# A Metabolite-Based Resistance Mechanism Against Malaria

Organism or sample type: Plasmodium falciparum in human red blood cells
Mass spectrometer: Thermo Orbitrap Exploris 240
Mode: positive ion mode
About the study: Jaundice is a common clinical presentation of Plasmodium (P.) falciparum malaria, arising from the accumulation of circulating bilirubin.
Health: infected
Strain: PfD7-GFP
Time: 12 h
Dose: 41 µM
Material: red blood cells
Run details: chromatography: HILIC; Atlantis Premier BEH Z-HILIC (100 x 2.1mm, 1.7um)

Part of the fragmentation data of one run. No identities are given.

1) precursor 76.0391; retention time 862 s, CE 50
peak	mz	abundance
1	55.1989	62
2	63.0124	71
3	76.0397	100

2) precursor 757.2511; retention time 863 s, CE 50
peak	mz	abundance
1	465.3866	77
2	467.1865	78
3	491.2697	86
4	553.3134	100
5	654.3604	87
6	686.4014	84
7	749.4335	82

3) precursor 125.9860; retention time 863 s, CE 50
peak	mz	abundance
1	40.7268	65
2	97.4284	64
3	108.0443	100

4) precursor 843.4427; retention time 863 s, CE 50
peak	mz	abundance
1	554.2878	46
2	767.4391	100

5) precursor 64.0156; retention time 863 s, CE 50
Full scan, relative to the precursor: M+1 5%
peak	mz	abundance
1	50.2189	100
2	52.9052	75
3	55.8496	96

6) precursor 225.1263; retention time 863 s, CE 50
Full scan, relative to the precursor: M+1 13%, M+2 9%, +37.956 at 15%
peak	mz	abundance
1	58.0619	24
2	58.0653	100
3	144.9075	24
4	168.0682	59
5	225.1282	69

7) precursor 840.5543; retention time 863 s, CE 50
peak	mz	abundance
1	589.9801	56
2	654.3605	72
3	767.4478	100

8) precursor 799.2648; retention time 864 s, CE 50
peak	mz	abundance
1	784.8203	100

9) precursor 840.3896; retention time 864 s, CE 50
peak	mz	abundance
1	419.7585	100
2	492.9302	97
3	588.1783	92

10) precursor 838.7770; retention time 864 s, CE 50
peak	mz	abundance
1	110.0714	100
2	120.0810	45
3	313.7356	33
4	373.7763	35
5	690.1193	31

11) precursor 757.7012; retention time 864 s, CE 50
peak	mz	abundance
1	654.3550	100
2	752.6335	61

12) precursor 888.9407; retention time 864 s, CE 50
peak	mz	abundance
1	97.8442	31
2	108.2986	29
3	110.0716	100
4	116.5925	27
5	127.2113	29
6	127.9917	29
7	129.1025	55

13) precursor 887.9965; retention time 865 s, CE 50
peak	mz	abundance
1	95.8681	29
2	110.0715	100
3	120.0813	35
4	129.1028	43
5	201.8296	32
6	223.8210	30
7	548.4348	31

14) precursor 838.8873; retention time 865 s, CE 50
peak	mz	abundance
1	110.0713	100
2	120.0809	49
3	325.5789	25

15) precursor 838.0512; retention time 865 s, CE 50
peak	mz	abundance
1	110.0713	100
2	131.8171	52
3	283.6277	53

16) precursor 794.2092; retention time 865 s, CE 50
peak	mz	abundance
1	89.8588	56
2	94.6791	63
3	94.6886	50
4	101.7943	47
5	102.3465	50
6	108.4125	60
7	113.1401	68
8	228.4224	100
9	282.9214	58
10	285.2514	51

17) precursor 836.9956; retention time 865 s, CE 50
peak	mz	abundance
1	110.0706	100
2	203.9406	42
3	205.7609	46
4	745.7983	46

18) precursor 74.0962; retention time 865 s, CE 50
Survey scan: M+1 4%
peak	mz	abundance
1	46.0651	11
2	74.0964	100

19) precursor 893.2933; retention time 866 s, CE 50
peak	mz	abundance
1	893.4268	100
2	998.2617	78
3	1553.2642	82
4	2399.2822	84
5	3107.1477	91

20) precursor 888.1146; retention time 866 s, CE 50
peak	mz	abundance
1	414.3559	83
2	473.4526	90
3	805.2672	100

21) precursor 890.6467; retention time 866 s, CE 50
peak	mz	abundance
1	400.1613	23
2	441.1926	28
3	445.2079	22
4	466.2794	31
5	467.1880	29
6	484.2843	23
7	546.2619	24
8	553.3136	56
9	554.2957	26
10	621.3580	28
11	637.3422	40
12	654.3551	79
13	655.3637	37
14	750.4371	29
15	767.4394	100
16	768.4398	50
17	772.4294	42
18	772.9357	19
19	773.4287	26
20	775.4318	21
21	795.4207	25
22	813.4188	22
23	828.4374	25
24	829.4750	24
25	831.1501	21
26	831.4551	25
27	853.4562	22
28	866.5127	36

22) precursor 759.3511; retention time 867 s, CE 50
peak	mz	abundance
1	436.8378	100
2	658.3444	96

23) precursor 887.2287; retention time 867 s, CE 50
peak	mz	abundance
1	110.0716	100
2	129.1019	48
3	202.7839	34
4	280.0877	34
5	321.7847	33
6	357.1535	35
7	599.5681	43
8	673.9374	32

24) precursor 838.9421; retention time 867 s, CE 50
peak	mz	abundance
1	99.9436	36
2	110.0714	100
3	112.1231	41
4	182.8070	39
5	222.1646	44
6	564.2645	38

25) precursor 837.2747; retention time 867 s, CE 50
peak	mz	abundance
1	96.3124	40
2	98.6404	40
3	102.3986	35
4	110.0715	100
5	154.8305	31
6	591.5723	36

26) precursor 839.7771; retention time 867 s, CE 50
peak	mz	abundance
1	110.0712	100
2	120.0810	66

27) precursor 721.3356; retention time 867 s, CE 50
peak	mz	abundance
1	403.9893	94
2	721.3408	100

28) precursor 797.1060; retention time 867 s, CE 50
peak	mz	abundance
1	400.1639	27
2	466.2758	34
3	467.1897	27
4	476.2598	24
5	497.2141	26
6	524.2451	28
7	553.3150	46
8	621.3396	28
9	637.3281	38
10	654.3600	100
11	749.4353	34
12	767.4457	83
13	768.4432	43
14	772.4236	40

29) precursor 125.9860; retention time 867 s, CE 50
peak	mz	abundance
1	48.9949	54
2	84.9602	100
3	108.0441	99

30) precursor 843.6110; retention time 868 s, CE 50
peak	mz	abundance
1	654.3633	90
2	720.8849	100
